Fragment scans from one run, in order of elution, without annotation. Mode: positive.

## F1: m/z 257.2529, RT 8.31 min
89.0651; 0.104 / 95.0965; 0.141 / 97.0938; 0.098 / 104.0749; 0.106 / 135.1003; 0.113 / 210.1449; 0.102 / 229.1550; 0.123 / 229.2105; 1.000 / 229.2541; 0.262 / 230.2174; 0.172 / 247.1640; 0.109 / 247.1952; 0.160 / 247.2186; 0.260 / 248.2471; 0.105

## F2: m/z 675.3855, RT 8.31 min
244.1449; 0.179 / 267.1288; 0.292 / 421.1656; 0.172 / 551.3741; 0.205 / 555.3971; 1.000 / 555.4946; 0.266 / 556.4199; 0.258 / 595.4717; 0.201 / 596.3886; 0.159 / 655.4214; 0.170 / 672.3667; 0.177 / 673.4606; 0.351 / 673.4947; 0.417 / 673.5741; 0.153

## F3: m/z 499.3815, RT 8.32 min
97.0635; 0.454 / 107.0901; 0.351 / 130.0519; 0.357 / 198.1333; 0.341 / 227.1605; 0.324 / 243.1884; 0.411 / 265.2578; 0.341 / 369.3083; 0.341 / 425.2258; 0.357 / 481.3596; 0.476 / 481.4126; 0.589 / 483.4234; 0.411 / 497.2847; 1.000 / 497.3607; 0.854

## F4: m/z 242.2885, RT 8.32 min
198.1680; 0.569 / 201.1871; 1.000

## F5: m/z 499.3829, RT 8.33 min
133.0766; 0.414 / 147.1349; 0.376 / 169.0786; 1.000 / 195.1178; 0.429 / 197.1635; 0.398 / 226.2238; 0.436 / 255.2540; 0.466 / 265.2913; 0.496 / 357.2604; 0.556 / 361.2050; 0.383 / 483.3508; 0.669 / 497.2922; 0.398 / 497.3741; 0.707 / 497.4226; 0.383

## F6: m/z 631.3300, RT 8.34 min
97.0673; 0.529 / 109.0625; 0.543 / 113.1348; 0.634 / 265.0752; 0.686 / 271.2568; 0.562 / 283.1849; 0.575 / 347.2241; 0.621 / 467.3777; 0.503 / 511.3726; 1.000 / 551.4376; 0.837 / 551.4686; 0.798 / 552.4562; 0.562 / 629.4120; 0.765 / 629.4873; 0.536

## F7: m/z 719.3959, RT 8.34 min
88.0486; 0.153 / 107.0882; 0.169 / 153.0904; 0.149 / 225.1195; 0.166 / 239.0834; 0.184 / 239.1046; 0.195 / 265.1035; 0.220 / 337.1258; 0.190 / 599.4585; 1.000 / 600.4274; 0.240 / 600.4731; 0.354 / 615.4203; 0.140 / 717.4376; 0.156 / 717.4902; 0.715

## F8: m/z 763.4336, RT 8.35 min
89.0362; 0.017 / 143.1038; 0.018 / 241.1603; 0.020 / 295.1799; 0.021 / 313.1574; 0.019 / 341.2537; 0.016 / 643.4844; 0.081 / 644.4647; 0.032 / 662.5048; 0.017 / 663.5256; 0.023 / 683.4865; 0.017 / 683.5429; 0.019 / 761.5373; 0.039 / 763.4346; 1.000

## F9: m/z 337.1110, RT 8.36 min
139.0682; 0.139 / 181.0846; 0.062 / 221.2191; 0.088 / 235.2491; 0.120 / 249.1428; 0.106 / 275.1313; 0.111 / 279.1582; 0.090 / 293.1670; 0.122 / 294.2530; 0.076 / 301.1947; 0.109 / 335.1498; 0.051 / 335.2242; 0.328 / 335.2843; 0.097 / 337.1073; 1.000

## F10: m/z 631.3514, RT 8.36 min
113.1334; 0.321 / 191.1174; 0.342 / 233.1714; 0.304 / 243.1289; 0.380 / 245.1426; 0.355 / 279.1951; 0.312 / 327.2085; 0.333 / 349.2133; 0.367 / 551.4212; 0.561 / 551.4756; 1.000 / 552.4819; 0.426 / 629.3564; 0.317 / 629.4251; 0.553 / 629.5234; 0.401

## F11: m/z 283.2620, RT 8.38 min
95.0826; 0.270 / 109.0974; 0.266 / 109.1193; 0.257 / 111.0743; 0.249 / 135.1131; 0.296 / 163.1492; 0.426 / 213.1799; 0.251 / 219.2082; 1.000 / 219.2444; 0.416 / 233.2213; 0.278 / 237.2048; 0.607 / 237.2341; 0.745 / 238.2105; 0.348 / 251.2322; 0.356

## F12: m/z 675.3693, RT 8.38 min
184.0675; 0.307 / 239.1021; 0.332 / 293.1902; 0.465 / 437.3618; 0.373 / 555.4146; 1.000 / 555.4589; 0.967 / 556.4620; 0.768 / 557.4589; 0.436 / 595.4370; 0.498 / 595.5048; 0.465 / 596.4495; 0.307 / 596.4814; 0.431 / 598.4703; 0.365 / 673.4994; 0.851

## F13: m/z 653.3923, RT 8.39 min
177.1054; 0.043 / 227.1337; 0.044 / 243.1664; 0.046 / 339.2122; 0.045 / 568.5116; 0.043 / 573.3763; 0.236 / 573.4633; 1.000 / 574.4397; 0.168 / 574.4772; 0.178 / 575.3990; 0.062 / 575.4944; 0.090 / 651.3368; 0.049 / 651.4285; 0.091 / 651.4689; 0.053

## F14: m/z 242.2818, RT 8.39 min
121.0874; 1.000 / 123.0996; 0.586 / 167.1070; 0.854 / 191.1416; 0.805 / 226.2557; 0.220

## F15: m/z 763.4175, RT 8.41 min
177.1091; 0.163 / 252.1009; 0.179 / 255.0941; 0.171 / 309.1579; 0.198 / 375.3073; 0.175 / 643.4226; 0.305 / 643.4814; 0.705 / 643.5183; 1.000 / 644.4680; 0.429 / 644.4926; 0.431 / 683.5629; 0.221 / 761.4384; 0.258 / 761.5392; 0.289 / 761.5908; 0.307

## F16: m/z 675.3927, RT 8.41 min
116.0800; 0.305 / 123.0845; 0.248 / 139.1123; 0.257 / 195.0564; 0.368 / 275.1518; 0.267 / 303.1310; 0.263 / 313.3052; 0.305 / 371.2098; 0.228 / 555.4105; 0.508 / 556.4105; 0.248 / 595.4821; 1.000 / 673.3686; 0.311 / 673.4726; 0.730 / 673.5248; 0.267

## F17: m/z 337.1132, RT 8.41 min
109.0961; 0.748 / 121.1064; 0.585 / 134.1000; 0.407 / 135.1125; 0.592 / 139.1064; 0.429 / 165.0931; 0.407 / 184.1643; 0.429 / 207.1770; 0.681 / 251.2286; 0.444 / 303.2985; 0.666 / 319.1486; 0.592 / 321.3152; 1.000 / 335.0972; 0.555 / 335.1933; 0.763

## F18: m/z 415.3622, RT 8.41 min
95.0917; 0.146 / 151.1145; 0.184 / 151.1481; 0.136 / 160.1197; 0.125 / 183.0772; 0.148 / 215.1578; 0.152 / 217.1503; 0.118 / 265.1027; 0.141 / 304.1281; 0.157 / 305.2578; 0.139 / 413.2747; 0.170 / 413.3288; 0.157 / 413.3994; 0.198 / 415.3620; 1.000

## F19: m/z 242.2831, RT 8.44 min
97.0523; 0.609 / 172.1508; 0.261 / 177.9776; 0.841 / 181.1495; 0.957 / 185.1176; 0.594 / 201.1596; 0.623 / 206.1482; 0.870 / 227.1948; 1.000

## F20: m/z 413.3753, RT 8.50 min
95.0825; 0.454 / 109.0943; 0.583 / 129.0531; 0.281 / 159.1129; 0.346 / 163.1384; 0.346 / 173.1257; 0.355 / 181.1263; 0.244 / 221.1803; 0.225 / 283.2534; 0.303 / 327.2146; 0.259 / 353.3060; 0.395 / 395.3580; 1.000 / 396.3588; 0.519 / 411.3497; 0.472

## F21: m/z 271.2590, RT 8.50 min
97.0593; 0.048 / 97.0982; 0.106 / 125.0166; 0.054 / 167.1367; 0.045 / 171.1334; 0.068 / 195.1848; 0.042 / 197.0746; 0.046 / 207.2088; 0.047 / 229.2367; 0.051 / 243.2329; 0.854 / 244.2313; 0.196 / 253.1639; 0.065 / 261.2438; 0.179 / 271.2626; 1.000

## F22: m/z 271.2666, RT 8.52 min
95.0808; 0.068 / 123.0408; 0.069 / 125.0267; 0.095 / 167.1005; 0.091 / 167.1422; 0.062 / 183.0577; 0.062 / 206.2017; 0.076 / 207.2125; 0.093 / 215.1228; 0.055 / 223.2083; 0.175 / 241.0745; 0.104 / 243.2328; 1.000 / 244.2313; 0.134 / 261.2440; 0.153

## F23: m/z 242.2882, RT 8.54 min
103.0834; 0.824 / 111.0401; 1.000 / 155.0781; 0.871 / 201.1804; 0.647 / 205.1852; 0.341

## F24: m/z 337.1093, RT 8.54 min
105.0662; 0.480 / 123.0782; 0.283 / 170.1600; 0.504 / 171.1193; 0.307 / 182.1225; 0.457 / 193.0777; 0.370 / 251.1290; 0.378 / 260.0166; 0.409 / 321.1619; 0.409 / 321.3224; 0.598 / 335.1513; 0.787 / 335.1744; 1.000 / 335.2253; 0.189 / 335.3319; 0.338

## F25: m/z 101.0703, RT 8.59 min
100.1107; 0.146 / 101.0705; 1.000

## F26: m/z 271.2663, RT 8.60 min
94.9527; 0.029 / 101.0569; 0.060 / 117.0901; 0.039 / 169.0844; 0.044 / 198.1384; 0.042 / 235.2030; 0.034 / 243.2382; 0.034 / 254.1407; 0.031 / 255.1146; 0.042 / 261.2444; 0.087 / 271.2659; 1.000

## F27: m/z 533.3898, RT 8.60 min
123.0863; 0.079 / 133.0842; 0.115 / 159.1143; 0.089 / 241.2121; 0.107 / 249.1064; 0.110 / 252.2638; 0.088 / 281.3018; 0.107 / 285.2646; 0.088 / 294.2786; 0.093 / 296.2557; 0.159 / 530.4161; 0.082 / 531.3000; 0.112 / 531.3574; 0.142 / 533.3821; 1.000

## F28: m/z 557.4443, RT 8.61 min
119.0878; 1.000 / 123.1193; 0.561 / 136.0895; 0.552 / 159.1124; 0.654 / 181.1276; 0.645 / 189.1711; 0.636 / 234.1806; 0.766 / 251.1390; 0.552 / 253.2333; 0.608 / 259.2507; 0.589 / 285.1422; 0.785 / 313.3015; 0.710 / 395.3727; 0.579 / 555.2336; 0.579

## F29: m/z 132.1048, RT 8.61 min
86.0984; 0.633 / 121.9695; 0.293 / 122.9757; 0.177 / 132.1045; 1.000

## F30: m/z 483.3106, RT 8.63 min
137.0800; 0.083 / 221.1444; 0.090 / 229.1208; 0.130 / 230.1203; 0.077 / 253.1503; 0.083 / 269.0962; 0.077 / 283.2729; 0.081 / 349.1809; 0.089 / 389.2813; 0.085 / 408.2240; 0.082 / 443.0241; 0.086 / 480.3402; 0.101 / 480.4059; 0.105 / 483.3137; 1.000

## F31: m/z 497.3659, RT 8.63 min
113.0507; 0.227 / 183.1367; 0.220 / 192.1157; 0.271 / 193.1445; 0.281 / 195.0977; 0.468 / 235.1551; 0.251 / 249.1386; 0.251 / 275.2101; 0.251 / 287.2069; 0.227 / 289.2202; 0.234 / 495.2943; 0.390 / 495.3663; 0.336 / 495.8532; 0.254 / 497.3601; 1.000

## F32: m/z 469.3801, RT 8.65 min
101.0663; 0.566 / 113.0592; 0.257 / 206.1407; 0.266 / 212.1375; 0.360 / 213.1444; 0.266 / 236.2422; 0.279 / 250.2549; 0.687 / 268.2759; 0.300 / 281.2377; 0.287 / 417.3523; 0.335 / 450.4290; 1.000 / 467.1955; 0.305 / 467.3448; 0.262 / 467.5418; 0.365

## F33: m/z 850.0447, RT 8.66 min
97.1057; 0.066 / 153.0629; 0.061 / 197.0936; 0.070 / 259.9460; 0.073 / 277.1410; 0.071 / 299.9268; 0.062 / 483.3173; 0.068 / 642.4648; 0.066 / 675.9943; 0.125 / 695.9848; 0.110 / 807.9114; 0.067 / 807.9973; 1.000 / 808.9775; 0.117 / 809.0152; 0.163

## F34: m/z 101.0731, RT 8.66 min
82.9383; 0.131 / 101.0708; 1.000

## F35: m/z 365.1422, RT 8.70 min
123.1215; 0.104 / 129.0506; 0.084 / 133.0902; 0.121 / 138.0656; 0.098 / 168.1030; 0.094 / 179.0674; 0.068 / 183.0954; 0.101 / 195.0663; 0.055 / 222.1564; 0.071 / 263.1318; 0.048 / 275.0126; 0.098 / 325.2328; 0.053 / 349.2730; 0.057 / 365.1375; 1.000

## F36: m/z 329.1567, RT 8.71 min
119.1062; 0.164 / 121.0132; 0.090 / 125.0178; 0.104 / 137.0687; 0.144 / 187.1656; 0.097 / 251.2037; 0.162 / 255.1218; 0.102 / 255.1691; 0.204 / 268.2055; 0.187 / 272.1847; 0.082 / 310.2907; 0.127 / 320.0847; 0.124 / 327.1800; 0.147 / 329.1592; 1.000

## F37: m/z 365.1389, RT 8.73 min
123.0840; 0.102 / 133.0858; 0.136 / 179.1227; 0.091 / 199.9647; 0.091 / 203.1330; 0.109 / 219.1224; 0.097 / 241.0775; 0.109 / 278.2080; 0.100 / 301.1988; 0.107 / 309.2043; 0.097 / 319.2200; 0.105 / 321.3400; 0.102 / 363.1674; 0.140 / 365.1356; 1.000

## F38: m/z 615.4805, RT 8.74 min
93.0669; 0.030 / 203.1204; 0.038 / 210.9890; 0.029 / 237.1501; 0.042 / 237.2138; 0.032 / 271.1684; 0.041 / 298.1351; 0.028 / 333.1754; 0.054 / 359.3050; 0.033 / 411.3616; 0.036 / 597.4603; 0.034 / 613.3524; 0.029 / 613.4510; 0.074 / 615.4835; 1.000

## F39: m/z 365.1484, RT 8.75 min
235.0996; 0.111 / 237.1012; 0.099 / 243.0740; 0.104 / 248.1661; 0.097 / 251.0579; 0.094 / 305.1694; 0.057 / 305.2820; 0.027 / 322.9656; 0.126 / 327.0859; 0.067 / 348.3272; 0.097 / 363.1611; 0.119 / 363.2601; 0.109 / 365.1439; 1.000

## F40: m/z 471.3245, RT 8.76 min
97.0811; 0.648 / 112.1310; 0.935 / 125.0465; 0.667 / 161.1089; 0.648 / 203.1355; 0.611 / 291.2114; 0.750 / 298.2919; 0.629 / 325.0649; 0.667 / 413.3775; 0.629 / 431.3017; 0.602 / 431.3814; 0.667 / 469.2258; 1.000 / 469.3331; 0.972 / 469.3747; 0.833

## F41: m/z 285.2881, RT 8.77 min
113.0480; 0.282 / 121.0898; 0.196 / 127.0618; 0.184 / 164.1539; 0.368 / 175.1307; 0.181 / 210.8936; 0.181 / 245.2339; 0.153 / 257.0746; 0.113 / 257.2443; 1.000 / 258.2400; 0.304 / 266.2458; 0.123 / 267.2921; 0.160 / 275.2531; 0.276 / 283.1557; 0.193

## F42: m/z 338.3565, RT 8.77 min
99.0795; 1.000 / 123.0730; 0.563 / 161.0933; 0.631 / 213.1926; 0.515 / 218.1573; 0.621 / 223.1971; 0.709 / 243.1732; 0.321 / 254.2466; 0.350 / 262.2453; 0.252 / 275.2628; 0.418 / 279.1190; 0.457 / 321.3049; 0.660 / 336.0304; 0.233 / 336.1193; 0.369

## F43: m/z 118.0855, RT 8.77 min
117.0515; 0.120 / 117.9582; 0.106 / 118.0864; 1.000 / 118.1187; 0.199

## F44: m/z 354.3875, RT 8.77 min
120.0919; 0.579 / 123.0327; 0.750 / 135.1206; 0.727 / 200.2010; 0.602 / 205.1304; 0.557 / 223.0630; 0.591 / 223.0933; 0.557 / 237.1698; 0.602 / 277.3023; 1.000 / 284.3115; 0.466 / 318.3290; 0.489 / 335.3469; 0.489 / 352.1997; 0.670 / 352.3143; 0.545

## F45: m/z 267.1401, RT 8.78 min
127.0732; 0.361 / 137.0385; 0.567 / 137.0576; 0.618 / 151.1009; 0.691 / 169.0500; 1.000 / 173.1117; 0.320 / 203.0265; 0.865 / 209.1087; 0.536 / 209.1356; 0.453 / 228.2567; 0.515

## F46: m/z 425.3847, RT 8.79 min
93.0678; 0.575 / 107.0877; 0.686 / 111.0756; 0.575 / 187.1471; 0.823 / 203.1777; 0.961 / 229.1937; 1.000 / 231.2113; 0.830 / 301.2364; 0.490 / 324.2997; 0.627 / 407.3579; 0.804 / 409.3441; 0.503 / 423.2534; 0.778 / 423.3133; 0.712 / 423.3616; 0.556

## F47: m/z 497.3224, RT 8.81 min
95.0871; 0.763 / 101.0674; 0.592 / 123.0212; 0.613 / 135.1044; 0.635 / 165.0780; 0.710 / 181.0904; 0.763 / 195.0990; 0.592 / 229.1371; 0.785 / 267.1429; 0.849 / 281.2332; 1.000 / 295.1461; 0.871 / 495.3582; 0.699 / 495.3882; 0.925 / 495.5117; 0.946

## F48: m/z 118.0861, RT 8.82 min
118.0862; 1.000 / 118.1243; 0.103

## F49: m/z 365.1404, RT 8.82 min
87.0426; 1.000 / 101.0729; 0.713 / 133.1086; 0.758 / 139.0659; 0.931 / 194.1073; 0.792 / 239.1808; 0.632 / 254.2485; 0.839 / 254.8455; 0.735 / 277.1602; 0.609 / 284.2320; 0.689 / 305.2397; 0.747 / 329.1371; 0.792 / 363.1758; 0.701 / 363.2697; 0.598

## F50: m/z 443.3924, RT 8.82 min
108.0922; 0.495 / 123.0375; 0.487 / 148.1167; 0.565 / 163.1583; 0.644 / 197.0903; 0.521 / 237.1109; 0.678 / 295.1699; 0.487 / 315.1094; 0.539 / 359.0814; 0.513 / 366.3531; 0.521 / 441.2152; 0.644 / 441.3186; 0.704 / 441.3393; 0.574 / 441.3733; 1.000

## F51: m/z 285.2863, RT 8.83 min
84.0527; 0.098 / 99.0840; 0.115 / 115.0729; 0.126 / 126.1440; 0.119 / 163.1371; 0.119 / 169.0957; 0.124 / 178.1715; 0.105 / 209.1024; 0.139 / 226.1089; 0.107 / 228.2343; 0.140 / 257.2456; 1.000 / 258.2445; 0.179 / 275.2586; 0.185 / 283.1354; 0.114

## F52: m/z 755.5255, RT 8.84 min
124.0821; 0.053 / 147.1120; 0.054 / 177.1096; 0.055 / 228.1197; 0.051 / 267.2057; 0.055 / 291.2169; 0.104 / 331.2568; 0.081 / 337.2411; 0.056 / 381.1913; 0.055 / 497.3532; 0.059 / 498.3409; 0.051 / 503.3275; 0.058 / 752.6015; 0.071 / 755.5311; 1.000

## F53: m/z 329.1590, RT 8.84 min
99.1273; 0.154 / 121.0823; 0.206 / 165.1394; 0.204 / 183.0810; 0.188 / 268.1077; 0.081 / 268.3076; 0.076 / 282.2777; 0.112 / 286.2281; 0.130 / 293.2164; 0.078 / 311.2409; 0.120 / 313.1754; 0.086 / 327.2047; 0.300 / 327.2715; 0.125 / 329.1614; 1.000

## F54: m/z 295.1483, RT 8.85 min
93.0752; 0.870 / 135.1302; 0.780 / 141.1081; 0.380 / 163.0797; 0.770 / 165.0536; 0.330 / 167.0702; 0.790 / 175.1597; 0.390 / 177.1095; 0.290 / 193.0846; 0.430 / 193.1733; 0.480 / 237.0657; 0.540 / 259.1719; 0.710 / 276.1190; 0.540 / 293.1363; 1.000

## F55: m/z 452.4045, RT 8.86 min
99.1280; 0.068 / 161.1233; 0.070 / 167.1110; 0.070 / 169.1539; 0.072 / 198.1495; 0.083 / 198.2039; 0.067 / 199.1920; 0.099 / 219.2087; 0.070 / 226.2177; 1.000 / 227.2069; 0.155 / 227.2406; 0.090 / 244.2291; 0.389 / 254.2505; 0.068 / 450.2737; 0.074

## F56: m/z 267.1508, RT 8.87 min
90.0551; 0.088 / 243.0876; 0.155 / 249.1403; 0.099 / 249.2201; 0.171 / 250.1499; 0.128 / 251.1274; 0.088 / 265.2478; 0.091 / 267.1519; 1.000

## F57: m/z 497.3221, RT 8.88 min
102.0729; 0.690 / 117.0827; 0.980 / 211.1298; 0.560 / 225.1863; 0.520 / 229.1526; 0.720 / 233.1144; 0.760 / 240.2602; 0.560 / 251.1332; 0.960 / 296.1603; 0.510 / 311.2928; 0.660 / 441.2838; 0.640 / 479.4105; 0.570 / 495.2455; 1.000 / 495.2895; 0.640

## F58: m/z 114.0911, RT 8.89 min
114.0642; 0.334 / 114.0889; 1.000 / 114.1365; 0.259 / 114.1921; 0.068 / 114.3143; 0.050

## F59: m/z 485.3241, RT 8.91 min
177.1350; 0.065 / 179.0588; 0.052 / 180.1064; 0.045 / 180.1450; 0.052 / 207.0727; 0.055 / 223.0896; 0.044 / 264.2724; 0.071 / 303.1942; 0.049 / 410.4407; 0.048 / 444.9871; 0.044 / 464.4518; 0.044 / 483.2589; 0.062 / 483.4113; 0.186 / 485.3220; 1.000

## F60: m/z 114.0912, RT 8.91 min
112.9620; 0.116 / 113.0568; 0.125 / 114.0898; 1.000

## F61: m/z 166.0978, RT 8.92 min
124.0876; 0.278 / 166.0954; 1.000

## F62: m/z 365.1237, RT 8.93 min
123.0777; 0.133 / 125.0927; 0.051 / 154.9851; 0.078 / 181.0795; 0.135 / 243.0923; 0.106 / 299.1763; 0.078 / 363.1571; 0.099 / 365.1207; 1.000

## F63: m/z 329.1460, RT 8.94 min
100.0745; 0.102 / 115.0703; 0.120 / 123.0714; 0.093 / 151.0648; 0.131 / 159.1089; 0.106 / 175.0699; 0.114 / 207.0857; 0.125 / 223.1129; 0.089 / 253.0963; 0.091 / 255.1006; 0.081 / 269.1214; 0.145 / 309.2032; 0.083 / 327.1254; 0.218 / 329.1494; 1.000

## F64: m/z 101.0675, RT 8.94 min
100.0716; 0.200 / 101.0691; 1.000

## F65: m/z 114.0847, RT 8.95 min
95.0425; 1.000

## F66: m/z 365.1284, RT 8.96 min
84.0766; 0.563 / 110.1138; 0.609 / 145.1000; 0.491 / 195.0900; 0.464 / 223.1354; 0.554 / 251.1202; 0.509 / 259.1195; 0.445 / 261.0127; 0.464 / 277.1894; 0.618 / 280.1335; 0.454 / 317.1765; 0.591 / 349.3531; 0.690 / 363.1855; 1.000 / 363.3511; 0.627

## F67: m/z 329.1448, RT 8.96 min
183.0182; 0.048 / 189.1158; 0.141 / 236.9110; 0.079 / 239.0784; 0.141 / 269.1456; 0.146 / 283.1473; 0.135 / 283.2147; 0.177 / 326.2690; 0.124 / 327.1223; 0.101 / 327.1636; 0.090 / 327.2156; 0.158 / 329.1462; 1.000

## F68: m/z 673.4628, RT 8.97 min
99.0859; 0.456 / 117.0974; 0.993 / 118.0800; 0.483 / 150.0702; 0.524 / 169.0739; 0.660 / 195.2151; 0.497 / 249.1055; 0.503 / 251.1722; 0.639 / 255.0983; 0.476 / 367.2890; 0.517 / 377.2098; 0.503 / 387.2015; 0.517 / 415.1762; 0.442 / 671.4727; 1.000

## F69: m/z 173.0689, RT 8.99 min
130.0598; 1.000

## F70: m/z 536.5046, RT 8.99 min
223.0562; 0.225 / 252.2700; 0.190 / 262.2430; 0.209 / 263.2332; 0.425 / 264.2341; 0.282 / 280.2174; 0.303 / 280.2618; 1.000 / 282.2767; 0.317 / 298.2713; 0.425 / 518.4771; 0.469 / 519.4894; 0.286 / 520.4918; 0.218 / 533.2830; 0.209 / 536.4976; 0.835

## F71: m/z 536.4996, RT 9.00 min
115.0790; 0.143 / 123.0736; 0.131 / 154.1523; 0.130 / 233.1691; 0.135 / 253.0496; 0.133 / 277.2914; 0.164 / 280.2613; 0.331 / 281.2938; 0.286 / 298.2749; 0.669 / 299.2664; 0.166 / 518.4982; 0.354 / 519.5051; 0.209 / 534.4149; 0.161 / 536.4931; 1.000

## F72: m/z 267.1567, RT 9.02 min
171.1376; 0.100 / 180.9065; 0.047 / 181.2293; 0.139 / 209.1281; 0.164 / 228.2290; 0.226 / 249.1570; 0.170 / 267.1536; 1.000

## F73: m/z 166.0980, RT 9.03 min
127.0281; 1.000

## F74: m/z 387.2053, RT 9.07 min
79.0553; 0.607 / 123.0416; 0.922 / 183.0842; 0.618 / 207.0222; 0.652 / 217.1931; 1.000 / 259.0917; 0.517 / 283.1541; 0.966 / 327.0642; 0.539 / 341.1577; 0.562 / 349.2543; 0.607 / 385.1299; 0.517 / 385.1725; 0.978 / 385.2090; 0.573 / 385.2681; 0.618

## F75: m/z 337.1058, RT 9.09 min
135.1230; 0.087 / 141.0926; 0.087 / 165.1616; 0.140 / 181.1375; 0.091 / 209.0749; 0.092 / 237.1325; 0.089 / 280.0678; 0.087 / 283.1464; 0.107 / 291.2339; 0.091 / 320.0999; 0.105 / 321.2950; 0.089 / 321.3110; 0.110 / 335.1842; 0.158 / 337.1039; 1.000

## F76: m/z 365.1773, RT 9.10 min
97.0627; 0.581 / 101.0575; 0.930 / 107.0825; 0.837 / 112.0432; 0.744 / 125.0914; 1.000 / 139.0711; 0.744 / 155.0693; 0.803 / 159.1100; 0.570 / 175.1224; 0.570 / 287.1590; 0.884 / 324.1393; 0.570 / 339.2911; 0.791 / 363.1837; 0.744 / 363.2245; 0.593

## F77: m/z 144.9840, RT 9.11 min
103.9538; 0.105 / 103.9633; 0.120 / 121.9660; 1.000 / 122.9659; 0.043 / 123.9607; 0.028 / 131.9769; 0.108 / 144.9848; 0.781

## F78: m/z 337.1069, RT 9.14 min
80.9537; 0.672 / 124.0830; 1.000 / 133.0853; 0.573 / 165.1244; 0.541 / 277.1867; 0.738 / 281.1286; 0.688 / 319.2196; 0.688 / 319.2746; 0.524

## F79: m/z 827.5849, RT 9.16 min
115.0804; 0.028 / 117.0881; 0.053 / 118.0963; 0.074 / 171.1553; 0.027 / 175.1327; 0.034 / 233.2130; 0.031 / 235.1677; 0.027 / 281.2039; 0.029 / 282.2597; 0.036 / 325.2794; 0.034 / 573.3492; 0.037 / 601.3845; 0.053 / 823.6489; 0.031 / 827.5856; 1.000

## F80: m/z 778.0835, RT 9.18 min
171.1379; 0.093 / 199.1688; 0.095 / 227.1904; 0.064 / 236.9441; 0.058 / 248.9044; 0.063 / 253.2241; 0.059 / 337.8701; 0.081 / 561.9914; 0.100 / 693.8876; 0.081 / 693.9936; 1.000 / 694.9966; 0.234 / 696.0427; 0.065 / 736.0412; 0.372 / 778.0785; 0.284

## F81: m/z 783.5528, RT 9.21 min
87.0428; 0.100 / 124.0835; 0.090 / 157.1210; 0.051 / 199.1662; 0.067 / 233.1700; 0.055 / 255.3065; 0.054 / 271.0415; 0.051 / 282.2467; 0.061 / 297.1210; 0.048 / 327.3171; 0.051 / 362.1947; 0.051 / 559.4715; 0.077 / 781.5436; 0.057 / 783.5495; 1.000

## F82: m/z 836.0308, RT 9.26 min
99.0758; 0.294 / 115.1093; 0.265 / 115.1208; 0.286 / 116.1162; 0.282 / 119.0896; 0.290 / 173.1649; 0.302 / 186.1157; 0.290 / 283.2608; 0.551 / 505.3416; 0.355 / 583.9847; 0.469 / 807.9903; 0.666 / 808.0266; 0.694 / 833.6225; 0.441 / 836.0270; 1.000

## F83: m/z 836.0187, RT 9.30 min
115.1282; 0.177 / 159.1509; 0.201 / 189.1581; 0.179 / 203.1202; 0.185 / 227.9218; 0.172 / 236.9637; 0.185 / 246.1989; 0.193 / 253.2035; 0.214 / 280.1823; 0.185 / 656.9739; 0.198 / 677.0013; 0.216 / 807.9837; 0.493 / 808.9893; 0.290 / 836.0295; 1.000

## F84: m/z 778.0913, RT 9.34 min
226.9278; 0.086 / 227.9363; 0.058 / 297.9237; 0.097 / 317.9332; 0.072 / 329.1570; 0.083 / 347.9879; 0.062 / 389.9315; 0.060 / 409.9438; 0.076 / 439.2011; 0.064 / 541.9563; 0.075 / 693.9902; 1.000 / 694.9946; 0.167 / 736.0325; 0.338 / 778.0828; 0.317

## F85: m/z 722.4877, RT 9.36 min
251.0437; 0.092 / 327.0696; 0.178 / 383.1459; 0.302 / 439.2123; 0.519 / 440.2041; 0.086 / 495.2737; 0.811 / 496.2792; 0.190 / 551.3345; 0.448 / 552.3477; 0.279 / 607.4000; 0.637 / 608.3983; 0.208 / 663.3859; 0.158 / 663.4630; 1.000 / 664.4695; 0.668

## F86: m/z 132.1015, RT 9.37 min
86.0987; 1.000 / 121.9622; 0.356 / 132.1052; 0.873

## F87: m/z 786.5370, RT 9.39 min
117.0815; 0.055 / 124.0865; 1.000 / 251.0452; 0.054 / 383.1405; 0.237 / 439.2005; 0.271 / 440.1865; 0.106 / 495.2548; 0.294 / 551.3165; 0.143 / 552.3359; 0.085 / 607.3831; 0.207 / 608.3917; 0.134 / 663.4440; 0.576 / 664.4621; 0.288 / 665.4516; 0.157

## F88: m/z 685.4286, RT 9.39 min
101.0971; 0.115 / 117.0755; 0.112 / 133.0761; 0.115 / 215.1383; 0.112 / 218.1980; 0.115 / 233.1718; 0.145 / 283.2613; 0.127 / 348.2829; 0.115 / 355.0627; 0.112 / 371.0898; 0.160 / 385.2312; 0.127 / 683.4634; 0.132 / 683.5145; 0.132 / 685.4310; 1.000

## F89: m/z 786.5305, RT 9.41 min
124.0839; 1.000 / 125.0803; 0.098 / 327.0652; 0.118 / 383.1352; 0.255 / 384.1359; 0.097 / 439.2007; 0.189 / 495.2578; 0.485 / 496.2522; 0.142 / 551.3103; 0.313 / 607.3815; 0.343 / 608.3930; 0.120 / 663.4481; 0.628 / 664.4459; 0.324 / 786.5292; 0.129

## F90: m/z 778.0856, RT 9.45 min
115.1103; 0.047 / 228.2047; 0.043 / 355.0719; 0.047 / 357.9467; 0.061 / 429.9606; 0.087 / 469.3124; 0.049 / 521.9617; 0.063 / 541.9966; 0.047 / 561.9672; 0.083 / 693.9951; 1.000 / 695.0043; 0.094 / 736.0428; 0.434 / 737.0525; 0.047 / 778.0875; 0.456

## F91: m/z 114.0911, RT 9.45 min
90.1088; 0.059 / 114.0914; 1.000

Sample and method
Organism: Homo sapiens
Instrument: maXis
Preparation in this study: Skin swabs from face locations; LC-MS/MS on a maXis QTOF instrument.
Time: end of washout, week 4
Material: facial skin swab
Treatment: no cleanser (washout, water only)
Data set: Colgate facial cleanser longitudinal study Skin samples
